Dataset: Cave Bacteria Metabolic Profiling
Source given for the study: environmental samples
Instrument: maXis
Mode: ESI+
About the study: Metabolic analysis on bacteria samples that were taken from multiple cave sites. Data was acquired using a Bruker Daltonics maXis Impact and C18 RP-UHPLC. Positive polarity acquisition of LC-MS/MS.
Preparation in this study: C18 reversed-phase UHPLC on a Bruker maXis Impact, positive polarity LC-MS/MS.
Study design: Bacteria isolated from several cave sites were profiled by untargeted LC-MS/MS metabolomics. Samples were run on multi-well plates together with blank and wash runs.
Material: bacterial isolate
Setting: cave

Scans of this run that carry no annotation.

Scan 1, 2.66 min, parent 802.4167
peakList = [(203.1013, 4), (212.1031, 5), (217.1187, 100), (218.1218, 12), (231.0977, 24), (327.1661, 11), (328.1690, 4), (330.2020, 7), (344.1814, 9), (560.2921, 14), (561.2925, 4)]

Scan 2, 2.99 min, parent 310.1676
peakList = [(120.0812, 9), (130.0866, 8), (147.1127, 7), (154.0653, 9), (181.0766, 100), (182.0795, 11), (217.1342, 7), (219.0921, 14), (244.1656, 15), (247.0871, 12), (262.0974, 10), (263.1035, 7), (264.1131, 11), (308.1030, 27)]

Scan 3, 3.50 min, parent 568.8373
peakList = [(115.0868, 6), (129.1023, 8), (133.0605, 7), (198.1245, 7), (213.0870, 17), (226.1189, 38), (227.1221, 5), (230.1142, 100), (231.1169, 10), (243.1351, 5), (339.2021, 17), (468.2446, 24), (469.2478, 6), (553.3326, 3)]

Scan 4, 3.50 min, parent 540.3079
peakList = [(141.1022, 9), (155.1183, 15), (183.1127, 15), (183.1494, 12), (195.1133, 9), (200.1396, 73), (211.1439, 12), (215.1396, 100), (216.1416, 11), (228.1341, 8), (308.1967, 15), (391.2326, 9), (409.2442, 13), (537.3019, 11)]

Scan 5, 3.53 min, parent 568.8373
peakList = [(129.1025, 8), (133.0611, 8), (198.1248, 6), (213.0873, 17), (215.1388, 9), (226.1186, 39), (227.1206, 5), (229.1543, 13), (230.1138, 100), (231.1164, 8), (243.1353, 8), (339.2022, 18), (468.2448, 23), (469.2471, 6)]

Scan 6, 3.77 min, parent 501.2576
peakList = [(120.0810, 17), (136.0753, 31), (155.0812, 49), (183.1493, 36), (213.0871, 30), (217.1331, 23), (229.1541, 26), (230.1135, 100), (233.1288, 25), (245.1290, 17), (261.1237, 17), (327.1458, 22), (337.2229, 31), (365.2177, 16)]

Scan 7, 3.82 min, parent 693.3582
peakList = [(116.0698, 7), (183.1494, 6), (213.1241, 6), (215.1386, 7), (217.1318, 6), (229.1540, 13), (233.1281, 27), (245.1280, 7), (261.1220, 13), (263.1388, 100), (264.1422, 22), (268.1648, 7), (326.2082, 11), (523.2522, 12)]

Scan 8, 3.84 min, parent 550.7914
peakList = [(136.0759, 26), (155.0819, 25), (183.1492, 26), (213.0869, 19), (217.1331, 20), (230.1139, 100), (231.1158, 10), (235.1433, 20), (245.1278, 14), (252.1344, 14), (263.1385, 9), (337.2227, 33), (365.2178, 22), (399.2018, 8)]

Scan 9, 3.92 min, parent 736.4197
peakList = [(116.0712, 10), (197.1270, 6), (200.1387, 9), (201.1385, 11), (211.1438, 5), (213.1232, 100), (214.1258, 12), (229.1349, 9), (257.1280, 14), (308.1949, 6), (326.2060, 7), (411.2023, 5), (621.3365, 7), (638.3489, 7)]

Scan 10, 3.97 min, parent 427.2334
peakList = [(130.0654, 100), (155.0600, 11), (169.0758, 49), (181.0965, 10), (197.1288, 16), (199.1080, 16), (225.1381, 17), (263.0801, 12), (266.1628, 13), (282.1599, 20), (298.1756, 55), (299.1795, 11), (314.1493, 29), (397.2440, 11)]

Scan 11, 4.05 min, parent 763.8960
peakList = [(147.0770, 16), (217.1335, 12), (229.1545, 16), (230.1127, 13), (233.1393, 8), (244.1289, 100), (245.1300, 25), (261.1337, 8), (263.1394, 12), (326.2053, 12), (337.2239, 12), (360.1889, 12), (365.2164, 15), (656.3226, 11)]

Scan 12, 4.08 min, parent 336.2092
peakList = [(98.0610, 19), (103.0543, 12), (120.0809, 100), (121.0829, 10), (126.0547, 19), (132.1018, 11), (167.1181, 15), (169.1332, 10), (171.1494, 41), (182.1177, 13), (195.1129, 19), (197.1291, 11), (199.1449, 24), (217.1330, 28)]

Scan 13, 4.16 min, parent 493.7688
peakList = [(116.0699, 93), (120.0811, 29), (136.0754, 100), (155.0812, 79), (183.1494, 65), (217.1333, 90), (227.1173, 47), (235.1432, 43), (245.1288, 58), (252.1338, 27), (263.1398, 32), (337.2227, 71), (365.2168, 26), (399.2015, 24)]

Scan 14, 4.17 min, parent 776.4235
peakList = [(197.1291, 14), (230.1133, 20), (245.1138, 100), (246.1158, 14), (296.1968, 16), (331.1612, 12), (342.1799, 9), (395.2632, 8), (455.2630, 9), (583.3221, 24), (584.3246, 7), (626.3491, 8), (707.4077, 11), (725.4149, 13)]

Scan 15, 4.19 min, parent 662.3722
peakList = [(120.0810, 7), (197.1289, 6), (199.1079, 7), (245.1137, 100), (246.1172, 9), (296.1960, 7), (298.1760, 16), (342.1807, 14), (397.2433, 19), (398.2469, 5), (455.2640, 9), (496.3117, 14), (497.3129, 5), (583.3224, 13)]

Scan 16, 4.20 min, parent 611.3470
peakList = [(120.0801, 18), (169.1329, 23), (197.1287, 44), (213.1221, 11), (217.1333, 13), (245.1134, 100), (246.1183, 11), (296.1971, 27), (342.1805, 19), (395.2637, 14), (427.2697, 12), (455.2626, 18), (583.3227, 25), (584.3234, 10)]

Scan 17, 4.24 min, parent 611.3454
peakList = [(116.0703, 78), (169.1335, 60), (183.1487, 52), (197.1284, 51), (199.1436, 44), (201.1242, 80), (211.1440, 68), (212.1037, 64), (213.1231, 100), (217.1317, 53), (229.1570, 44), (230.1116, 69), (245.1146, 91), (310.2092, 46)]

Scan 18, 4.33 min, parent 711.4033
peakList = [(199.1080, 37), (227.1026, 58), (229.1178, 20), (247.1277, 11), (298.1758, 21), (326.1696, 8), (342.1797, 14), (344.1805, 100), (345.1837, 18), (397.2435, 29), (455.2635, 15), (496.3113, 30), (583.3220, 31), (584.3246, 13)]

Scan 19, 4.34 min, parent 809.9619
peakList = [(166.0859, 4), (195.1124, 6), (200.1394, 7), (228.1344, 4), (229.1528, 5), (263.1386, 35), (264.1421, 6), (302.1458, 7), (308.1986, 5), (360.1917, 100), (361.1937, 20), (409.2416, 4), (459.2574, 4), (638.3482, 6)]

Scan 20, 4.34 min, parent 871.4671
peakList = [(155.0810, 23), (183.1488, 33), (229.1543, 28), (230.1119, 20), (245.1265, 41), (252.1326, 20), (263.1388, 46), (337.2231, 60), (344.1817, 25), (365.2170, 84), (609.3361, 32), (627.3474, 99), (628.3502, 24), (871.4673, 100)]

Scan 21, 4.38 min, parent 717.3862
peakList = [(169.1335, 39), (197.1284, 14), (245.1132, 100), (246.1158, 15), (310.1390, 26), (342.1808, 23), (381.2124, 33), (409.2068, 52), (410.2099, 14), (455.2637, 25), (480.2784, 11), (508.2750, 35), (583.3218, 48), (584.3242, 16)]

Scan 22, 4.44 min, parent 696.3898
peakList = [(120.0814, 11), (155.1169, 11), (197.1272, 10), (200.1392, 62), (217.1331, 11), (228.1325, 13), (245.1135, 100), (246.1160, 14), (342.1805, 24), (455.2622, 16), (472.2912, 12), (583.3220, 35), (584.3224, 14), (638.3501, 15)]

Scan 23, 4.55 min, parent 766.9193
peakList = [(169.1328, 61), (199.1065, 31), (227.1018, 53), (310.1390, 65), (342.1800, 29), (344.1808, 100), (381.2125, 58), (409.2066, 93), (455.2662, 34), (480.2791, 29), (508.2749, 85), (583.3214, 78), (584.3224, 34), (607.3441, 28)]

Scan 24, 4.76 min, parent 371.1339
peakList = [(95.0126, 100), (118.0363, 11), (129.1053, 11), (146.0347, 60), (186.1003, 20), (195.0550, 11), (213.0703, 12), (230.0558, 20), (231.1257, 33), (242.0525, 10), (257.0661, 50), (267.0880, 10), (325.1254, 18), (371.1333, 95)]

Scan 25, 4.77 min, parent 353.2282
peakList = [(110.0712, 26), (120.0791, 37), (121.0987, 18), (127.0610, 19), (130.0668, 31), (133.0357, 19), (141.0537, 24), (174.0563, 25), (175.1167, 21), (198.0561, 18), (199.1504, 27), (208.0998, 19), (264.1950, 20), (353.2269, 100)]

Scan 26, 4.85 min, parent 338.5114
peakList = [(84.0828, 30), (98.1006, 22), (110.0709, 100), (116.0699, 22), (120.0801, 36), (129.1000, 37), (130.0855, 24), (146.0585, 20), (147.1149, 39), (167.1156, 23), (227.1386, 19), (244.1666, 43), (266.1274, 20), (266.1586, 28)]

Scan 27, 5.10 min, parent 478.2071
peakList = [(105.0336, 100), (106.0358, 11), (110.0719, 10), (116.0700, 29), (146.0334, 9), (212.1295, 16), (231.1236, 41), (232.1266, 9), (239.0923, 9), (267.0853, 17), (268.0689, 31), (335.1480, 75), (336.1518, 22), (478.2060, 48)]

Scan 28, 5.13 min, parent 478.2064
peakList = [(105.0336, 100), (106.0366, 15), (110.0729, 11), (116.0705, 23), (146.0339, 11), (212.1268, 34), (231.1236, 56), (250.0600, 14), (259.1167, 13), (267.0886, 22), (268.0727, 33), (335.1481, 98), (336.1523, 17), (478.2073, 40)]

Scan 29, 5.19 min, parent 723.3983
peakList = [(110.0699, 37), (120.0793, 76), (132.1009, 57), (201.1220, 77), (203.1374, 82), (227.1011, 67), (229.1144, 93), (231.1139, 51), (340.1860, 100), (459.2241, 42), (469.2275, 73), (540.2651, 68), (590.3107, 56), (703.4055, 44)]

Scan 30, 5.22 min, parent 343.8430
peakList = [(84.0834, 9), (105.0348, 13), (110.0722, 48), (116.0706, 13), (120.0868, 12), (129.1033, 12), (138.0680, 11), (152.1025, 9), (169.0747, 10), (175.1156, 10), (195.0825, 13), (209.0902, 9), (240.2306, 100), (241.2337, 20)]

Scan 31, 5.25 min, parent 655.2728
peakList = [(116.0710, 3), (120.0808, 4), (129.1001, 3), (211.1419, 3), (227.1094, 2), (229.1569, 3), (230.1095, 3), (308.1549, 2), (326.2061, 2), (520.2819, 3), (596.2661, 3), (597.2558, 3), (653.3126, 3), (655.2740, 100)]

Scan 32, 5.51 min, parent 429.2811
peakList = [(84.0847, 7), (87.0566, 5), (95.0785, 4), (100.9900, 4), (120.0786, 5), (133.0656, 4), (189.0252, 4), (195.1019, 5), (203.0582, 4), (229.1520, 4), (273.1756, 4), (316.1076, 4), (387.2375, 10), (429.2797, 100)]

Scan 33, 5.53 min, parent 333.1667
peakList = [(105.0681, 32), (110.0768, 15), (119.0475, 14), (129.1013, 21), (152.0878, 14), (157.1048, 25), (176.1245, 13), (208.0252, 13), (229.1655, 17), (231.1724, 13), (277.1123, 22), (331.2115, 24), (331.2928, 20), (333.1658, 100)]

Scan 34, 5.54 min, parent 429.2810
peakList = [(86.0921, 9), (123.0401, 9), (129.1465, 9), (133.0647, 14), (138.0785, 8), (174.1044, 9), (188.1408, 8), (200.0414, 9), (226.2127, 10), (287.1569, 9), (292.1976, 8), (334.1534, 9), (387.2303, 14), (429.2809, 100)]

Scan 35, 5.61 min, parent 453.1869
peakList = [(86.0949, 10), (110.0702, 15), (116.0739, 11), (129.0996, 14), (155.0100, 11), (155.0758, 13), (169.1619, 10), (213.0792, 11), (265.1229, 19), (297.2364, 31), (298.2433, 14), (331.2094, 14), (395.2571, 12), (453.1843, 100)]

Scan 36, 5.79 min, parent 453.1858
peakList = [(84.0812, 7), (110.0766, 7), (118.0881, 9), (129.1023, 12), (179.2139, 7), (233.1488, 6), (234.1512, 7), (251.1626, 6), (273.3287, 6), (323.1596, 6), (332.7633, 6), (341.2365, 7), (359.2505, 8), (453.1864, 100)]

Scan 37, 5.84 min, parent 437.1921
peakList = [(55.0239, 4), (130.0828, 5), (132.9854, 5), (153.1093, 4), (172.9863, 5), (181.0707, 4), (181.1028, 5), (211.1550, 5), (303.1175, 19), (305.1290, 7), (332.2378, 4), (335.1826, 7), (359.2656, 4), (437.1911, 100)]

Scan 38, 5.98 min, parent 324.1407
peakList = [(140.0488, 13), (167.0594, 100), (168.0598, 20), (181.0718, 11), (185.0711, 100), (186.0710, 16), (195.0540, 29), (196.0550, 7), (212.0806, 14), (213.0645, 36), (257.1987, 9), (262.1333, 18), (280.1436, 90), (281.1482, 13)]

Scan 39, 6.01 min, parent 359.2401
peakList = [(105.0709, 2), (133.0664, 2), (140.0524, 2), (167.0603, 17), (168.0624, 3), (185.0708, 17), (186.0716, 2), (195.0563, 2), (213.0663, 8), (223.0717, 2), (314.1273, 12), (315.1300, 4), (357.2623, 2), (359.2398, 100)]

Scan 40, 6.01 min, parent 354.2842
peakList = [(87.0437, 34), (103.0759, 100), (105.0698, 13), (106.0457, 14), (107.0737, 19), (133.0657, 14), (151.0771, 17), (156.0906, 20), (159.1168, 13), (163.1397, 14), (214.1389, 14), (282.1009, 13), (295.1895, 18), (310.0976, 42)]

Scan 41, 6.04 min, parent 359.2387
peakList = [(105.0726, 11), (109.0636, 8), (110.0718, 9), (119.0860, 9), (133.0669, 11), (145.0997, 7), (157.0849, 8), (167.0596, 11), (171.1145, 14), (185.0717, 12), (186.0749, 8), (314.1256, 10), (357.2646, 9), (359.2395, 100)]

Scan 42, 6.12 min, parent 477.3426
peakList = [(98.0615, 7), (104.0390, 10), (110.0717, 100), (111.0714, 22), (129.1013, 10), (141.0678, 7), (153.1117, 7), (170.1406, 7), (205.0344, 8), (226.0692, 7), (265.1780, 7), (334.2821, 30), (335.2852, 10), (362.2781, 21)]

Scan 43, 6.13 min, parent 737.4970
peakList = [(110.0747, 8), (147.1161, 8), (187.1089, 9), (343.1430, 13), (370.0336, 8), (371.1701, 8), (387.2874, 8), (390.0855, 8), (437.1907, 52), (438.1989, 23), (439.1938, 11), (526.1791, 8), (556.4306, 9), (737.4952, 100)]

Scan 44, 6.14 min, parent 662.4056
peakList = [(101.0700, 4), (102.0555, 4), (154.0799, 4), (288.6949, 5), (293.1566, 4), (337.1048, 8), (340.2161, 5), (437.1899, 10), (438.1921, 6), (459.3281, 11), (459.3946, 4), (482.7368, 4), (604.5069, 5), (662.4065, 100)]

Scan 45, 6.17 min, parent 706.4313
peakList = [(110.0628, 4), (136.0725, 4), (192.0940, 4), (233.1988, 4), (301.1746, 5), (327.3359, 6), (363.1567, 5), (368.7006, 4), (437.1903, 10), (438.2022, 7), (485.1813, 4), (503.3549, 7), (644.0069, 7), (706.4311, 100)]

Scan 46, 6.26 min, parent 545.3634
peakList = [(84.0799, 10), (96.0481, 11), (133.0679, 12), (183.1145, 14), (265.1782, 21), (267.1115, 13), (268.1134, 11), (279.2293, 11), (290.1286, 12), (301.1768, 34), (302.1881, 14), (335.1514, 13), (337.6873, 10), (545.3672, 100)]

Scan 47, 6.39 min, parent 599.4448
peakList = [(211.1966, 10), (243.1279, 10), (294.2080, 10), (311.2172, 100), (312.2198, 12), (315.1937, 11), (327.1826, 10), (347.1992, 12), (372.2010, 10), (402.1195, 10), (458.2535, 10), (508.2559, 10), (558.0125, 17), (582.1774, 11)]

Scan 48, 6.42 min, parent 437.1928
peakList = [(84.0835, 13), (98.0593, 14), (103.1246, 11), (163.0574, 12), (170.0448, 12), (185.0158, 12), (193.1311, 11), (199.1127, 11), (303.1163, 13), (323.2025, 13), (325.1673, 12), (341.1480, 13), (372.8917, 12), (437.1921, 100)]

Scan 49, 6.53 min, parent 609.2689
peakList = [(179.8798, 6), (215.1611, 6), (233.1230, 8), (277.1442, 6), (287.8850, 6), (341.2105, 6), (345.2096, 5), (355.2405, 7), (383.8413, 7), (511.2135, 6), (534.6209, 6), (550.2587, 9), (551.2432, 7), (609.2663, 100)]

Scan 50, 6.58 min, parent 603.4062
peakList = [(116.0793, 9), (164.9182, 6), (166.0638, 8), (170.1071, 6), (177.1286, 8), (213.1337, 7), (214.0837, 6), (219.0712, 8), (244.1333, 7), (256.1034, 7), (336.0787, 7), (386.0175, 6), (561.3700, 9), (603.4042, 100)]

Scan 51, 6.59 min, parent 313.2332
peakList = [(73.9621, 11), (86.0968, 15), (95.0650, 15), (97.1030, 13), (107.0860, 17), (133.1070, 11), (147.1210, 11), (191.1795, 13), (228.8634, 12), (235.9724, 11), (250.1611, 12), (268.2945, 11), (289.1343, 11), (313.2324, 100)]

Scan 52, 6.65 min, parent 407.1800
peakList = [(109.0677, 11), (111.9850, 8), (121.0639, 9), (125.0748, 11), (156.8872, 8), (157.0301, 9), (181.1225, 11), (197.1286, 9), (250.1430, 19), (252.7489, 10), (296.1487, 77), (297.1466, 12), (405.1908, 9), (407.1806, 100)]

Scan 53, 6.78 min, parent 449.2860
peakList = [(96.9640, 6), (97.0658, 7), (121.0397, 5), (191.1520, 6), (199.0926, 9), (202.1134, 5), (227.1466, 5), (276.1176, 12), (336.1402, 11), (337.1575, 9), (388.2438, 7), (403.2468, 5), (447.2864, 6), (449.2849, 100)]

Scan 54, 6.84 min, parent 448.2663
peakList = [(115.0813, 11), (120.0838, 11), (162.1272, 13), (177.1198, 11), (213.1221, 13), (276.1235, 26), (290.2372, 13), (332.1908, 18), (337.1435, 14), (337.2201, 11), (367.6899, 11), (377.2264, 11), (388.2460, 35), (448.2621, 100)]

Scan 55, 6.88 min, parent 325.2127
peakList = [(91.0538, 12), (93.0729, 17), (95.0883, 14), (143.1032, 12), (147.1210, 11), (159.1171, 11), (195.0827, 12), (209.1019, 15), (221.1147, 12), (242.2486, 13), (267.1531, 11), (285.1866, 11), (303.3034, 14), (325.2145, 100)]

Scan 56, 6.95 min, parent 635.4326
peakList = [(129.0991, 8), (188.0155, 8), (198.0757, 10), (209.0903, 10), (217.1277, 9), (249.0948, 10), (313.1510, 10), (316.1303, 10), (337.0594, 9), (365.1308, 35), (366.1395, 9), (453.3437, 9), (454.2075, 10), (635.4305, 100)]

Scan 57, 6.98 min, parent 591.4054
peakList = [(82.9482, 15), (84.0817, 12), (245.0907, 9), (257.1636, 10), (277.2037, 9), (279.1664, 10), (293.2054, 23), (315.1895, 9), (317.2056, 10), (341.2025, 8), (361.7036, 12), (484.2097, 9), (514.0532, 10), (591.4064, 100)]

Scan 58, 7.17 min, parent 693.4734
peakList = [(89.0593, 2), (133.0812, 2), (164.9206, 2), (233.1888, 3), (244.1363, 2), (277.2144, 2), (279.1544, 2), (301.1405, 6), (406.2436, 5), (449.1676, 2), (504.3098, 4), (537.1331, 2), (547.8275, 2), (693.4732, 100)]

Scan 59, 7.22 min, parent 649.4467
peakList = [(101.0700, 5), (116.0686, 6), (152.0560, 4), (205.1228, 5), (210.0734, 6), (244.1289, 6), (278.2108, 5), (308.0680, 5), (327.2299, 13), (472.7056, 5), (505.3297, 5), (578.8444, 4), (622.0456, 5), (649.4484, 100)]

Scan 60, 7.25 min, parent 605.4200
peakList = [(95.0844, 10), (179.1128, 7), (205.2081, 11), (301.1400, 15), (302.1379, 8), (307.2186, 11), (313.2096, 10), (319.2248, 9), (321.2401, 12), (327.2277, 58), (328.2347, 14), (345.2324, 8), (552.2936, 8), (605.4211, 100)]

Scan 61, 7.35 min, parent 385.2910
peakList = [(110.0706, 7), (124.1185, 7), (187.1063, 5), (217.0985, 6), (241.1547, 6), (275.1953, 5), (276.8167, 7), (285.1530, 6), (298.2256, 5), (301.2471, 5), (321.2116, 5), (327.2244, 9), (343.1888, 5), (385.2909, 100)]

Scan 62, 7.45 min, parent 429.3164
peakList = [(129.1014, 5), (136.0748, 7), (143.0818, 5), (147.1282, 5), (156.0999, 5), (184.9861, 5), (198.2464, 5), (229.2002, 5), (324.3312, 6), (325.3261, 6), (343.2145, 5), (369.2160, 5), (405.1826, 5), (429.3173, 100)]

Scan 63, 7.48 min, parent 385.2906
peakList = [(81.0744, 5), (113.1004, 7), (116.0665, 5), (149.0318, 6), (162.9559, 5), (181.0405, 6), (210.1033, 6), (215.2542, 7), (282.2770, 7), (324.3241, 6), (327.2303, 10), (327.9512, 5), (383.3136, 7), (385.2914, 100)]

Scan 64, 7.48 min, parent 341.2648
peakList = [(120.0772, 9), (123.0842, 12), (133.1070, 10), (135.0797, 11), (184.8861, 9), (202.0512, 10), (211.1447, 9), (222.1178, 9), (225.1169, 12), (234.0800, 12), (271.1674, 11), (272.1044, 10), (301.1411, 18), (341.2657, 100)]

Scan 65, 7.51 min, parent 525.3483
peakList = [(107.0860, 6), (131.0875, 7), (133.0903, 10), (144.9950, 6), (169.1362, 7), (211.1418, 9), (215.1378, 6), (287.1588, 6), (313.2013, 7), (389.2458, 8), (392.0551, 6), (447.2941, 12), (473.3871, 8), (525.3503, 100)]

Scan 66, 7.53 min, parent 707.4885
peakList = [(85.1037, 2), (120.0685, 2), (133.0612, 2), (157.0276, 2), (199.1235, 1), (235.1395, 1), (279.1432, 1), (300.1959, 2), (327.2255, 2), (406.3841, 2), (407.2467, 2), (408.2495, 1), (537.4836, 2), (707.4885, 100)]

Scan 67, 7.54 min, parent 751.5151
peakList = [(99.0440, 5), (128.0826, 7), (137.0621, 6), (179.1129, 9), (241.1115, 5), (321.2444, 9), (327.2240, 9), (347.1810, 5), (350.1689, 5), (370.2443, 9), (383.1485, 5), (453.2742, 9), (505.3074, 5), (751.5141, 100)]

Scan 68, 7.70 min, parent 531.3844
peakList = [(84.0818, 10), (88.0014, 8), (97.0677, 10), (99.0855, 10), (108.0859, 10), (117.0923, 15), (136.0650, 8), (140.0851, 9), (178.1457, 8), (233.0652, 11), (261.0382, 8), (264.1885, 10), (321.2408, 9), (531.3832, 100)]

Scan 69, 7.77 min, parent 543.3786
peakList = [(108.0839, 25), (117.0907, 76), (313.1957, 37), (331.2042, 51), (332.2099, 17), (389.2482, 76), (390.2528, 20), (445.2651, 21), (446.2790, 20), (447.2885, 100), (448.2973, 38), (503.3162, 20), (505.3332, 23), (541.5010, 18)]

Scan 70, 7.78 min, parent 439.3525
peakList = [(109.0615, 8), (116.0708, 100), (117.0795, 11), (120.0467, 7), (149.0197, 7), (151.1456, 7), (163.1112, 14), (166.1354, 8), (175.0999, 8), (188.0773, 9), (216.1418, 8), (273.8581, 8), (328.2515, 9), (381.2714, 7)]

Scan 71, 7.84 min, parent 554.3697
peakList = [(86.0950, 14), (111.1137, 11), (147.0824, 12), (220.1138, 11), (235.1547, 15), (280.1504, 11), (281.1894, 13), (301.1449, 11), (308.1530, 19), (309.1520, 11), (327.2263, 16), (479.3550, 11), (488.3653, 11), (554.3674, 100)]

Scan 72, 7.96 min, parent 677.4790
peakList = [(110.0686, 2), (134.0904, 3), (158.9664, 3), (177.1153, 2), (186.1261, 2), (239.0880, 3), (349.2359, 4), (351.1909, 2), (351.2496, 8), (353.2107, 2), (509.3300, 3), (545.3695, 3), (675.4039, 3), (677.4781, 100)]

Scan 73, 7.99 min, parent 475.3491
peakList = [(86.0967, 6), (130.0517, 5), (138.0533, 42), (139.0496, 7), (150.8378, 5), (167.0745, 5), (185.0807, 14), (233.1503, 5), (360.2853, 5), (378.2963, 65), (379.3016, 13), (394.6807, 6), (455.1909, 5), (475.3487, 100)]

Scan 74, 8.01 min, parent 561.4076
peakList = [(87.0442, 92), (108.0853, 35), (117.0928, 100), (118.0899, 35), (157.1226, 75), (217.1150, 37), (233.1754, 67), (251.1857, 39), (262.1891, 38), (293.1837, 38), (351.2499, 95), (352.2527, 57), (379.1549, 36), (501.3286, 39)]

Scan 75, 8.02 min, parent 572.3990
peakList = [(117.0905, 46), (175.1331, 39), (313.1927, 39), (331.2111, 62), (371.2430, 45), (389.2470, 99), (429.2767, 31), (447.2913, 100), (448.2988, 44), (503.3116, 34), (505.3390, 90), (506.3348, 47), (563.3757, 89), (564.3745, 31)]

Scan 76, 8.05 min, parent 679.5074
peakList = [(305.2440, 12), (306.2458, 3), (349.2701, 7), (351.2497, 100), (352.2526, 25)]

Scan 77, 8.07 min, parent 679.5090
peakList = [(305.2441, 11), (349.2697, 5), (351.2493, 100), (352.2525, 21), (353.2592, 5), (677.4759, 3)]

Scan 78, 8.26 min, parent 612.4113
peakList = [(117.0933, 6), (157.1233, 4), (273.1682, 5), (309.2151, 4), (327.2253, 5), (331.2024, 7), (389.2444, 8), (390.2505, 7), (447.2898, 5), (448.2879, 6), (505.3275, 5), (506.3375, 4), (563.3622, 5), (612.4117, 100)]

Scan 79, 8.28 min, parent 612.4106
peakList = [(117.0909, 4), (175.1353, 4), (184.8889, 4), (291.2133, 4), (325.2278, 3), (327.2299, 10), (346.2446, 3), (389.2507, 6), (447.2899, 9), (503.3133, 5), (505.3264, 5), (506.3362, 4), (610.3379, 3), (612.4113, 100)]

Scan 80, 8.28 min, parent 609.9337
peakList = [(162.9045, 34), (184.8916, 23), (233.1743, 31), (291.2099, 21), (313.1974, 20), (325.2328, 63), (327.2304, 66), (332.2126, 19), (371.2434, 26), (389.2493, 37), (391.9371, 19), (447.2912, 100), (505.3371, 23), (563.3691, 37)]

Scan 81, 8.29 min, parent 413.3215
peakList = [(98.0967, 9), (151.0625, 10), (158.0780, 11), (164.9616, 11), (166.0927, 10), (191.0558, 9), (214.2495, 12), (225.8961, 9), (240.2696, 10), (257.1924, 9), (285.8685, 9), (304.1106, 9), (367.1489, 9), (413.3233, 100)]

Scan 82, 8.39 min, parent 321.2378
peakList = [(93.0697, 16), (105.0736, 10), (137.1301, 10), (157.0276, 10), (168.0085, 10), (213.1221, 10), (215.1087, 11), (245.0784, 10), (257.2212, 12), (259.1996, 11), (269.2186, 10), (277.2122, 11), (301.1432, 100), (302.1487, 25)]

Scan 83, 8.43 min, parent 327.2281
peakList = [(96.0833, 11), (159.0141, 11), (159.1119, 11), (163.1057, 11), (182.9775, 11), (185.1619, 12), (205.8779, 11), (238.1054, 11), (251.1619, 12), (257.1956, 14), (259.8675, 12), (264.2372, 11), (325.2162, 25), (327.2278, 100)]

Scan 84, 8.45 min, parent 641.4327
peakList = [(176.0640, 6), (233.1716, 8), (315.2264, 7), (327.2294, 7), (335.2557, 9), (351.2596, 10), (357.2465, 8), (371.2202, 7), (389.2505, 8), (389.3324, 8), (505.3377, 7), (561.3626, 7), (563.3827, 11), (641.4294, 100)]

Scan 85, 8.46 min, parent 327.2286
peakList = [(82.1014, 11), (93.0678, 12), (149.1338, 14), (161.1266, 11), (177.1259, 14), (192.0876, 14), (192.8707, 13), (215.1495, 11), (240.2727, 15), (281.1881, 11), (284.1035, 11), (287.2312, 13), (325.2134, 16), (327.2298, 100)]

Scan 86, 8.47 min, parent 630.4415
peakList = [(117.0904, 88), (233.1721, 35), (301.1359, 52), (327.2275, 40), (331.2045, 31), (333.2786, 25), (351.2463, 36), (389.2511, 66), (447.2913, 100), (448.2922, 52), (505.3340, 60), (563.3691, 33), (622.4286, 31), (627.3666, 24)]

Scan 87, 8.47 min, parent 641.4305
peakList = [(133.0887, 9), (301.1347, 6), (313.1982, 9), (327.2318, 9), (357.2413, 7), (389.2534, 7), (390.2570, 4), (447.2872, 7), (487.3220, 4), (505.3345, 7), (563.3781, 7), (564.3741, 7), (621.4139, 5), (641.4343, 100)]

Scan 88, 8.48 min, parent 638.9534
peakList = [(117.0918, 44), (117.1547, 39), (157.1255, 34), (233.1728, 34), (313.1980, 44), (327.2256, 45), (339.1978, 37), (352.2615, 36), (371.2502, 47), (389.2472, 47), (447.2856, 66), (448.2921, 52), (505.3338, 100), (506.3437, 33)]

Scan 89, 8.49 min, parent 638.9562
peakList = [(117.0917, 75), (175.1324, 70), (313.2019, 52), (314.1985, 58), (327.2285, 51), (331.2113, 63), (333.2872, 59), (351.2480, 44), (371.2351, 57), (389.2505, 100), (447.2930, 97), (503.3090, 50), (505.3272, 96), (621.4172, 48)]

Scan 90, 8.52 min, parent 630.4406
peakList = [(115.0745, 29), (117.0925, 98), (175.1326, 32), (233.1714, 33), (313.1964, 36), (327.2281, 39), (331.2112, 58), (332.2532, 36), (351.2470, 32), (389.2495, 84), (447.2897, 97), (505.3319, 100), (563.3725, 34), (621.4138, 49)]

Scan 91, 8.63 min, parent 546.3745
peakList = [(181.0895, 9), (184.8834, 9), (217.0780, 8), (225.0768, 11), (248.0516, 8), (252.0794, 8), (322.1233, 11), (333.0101, 8), (377.1901, 14), (434.2483, 32), (435.2434, 21), (494.0068, 23), (497.2300, 9), (546.3751, 100)]
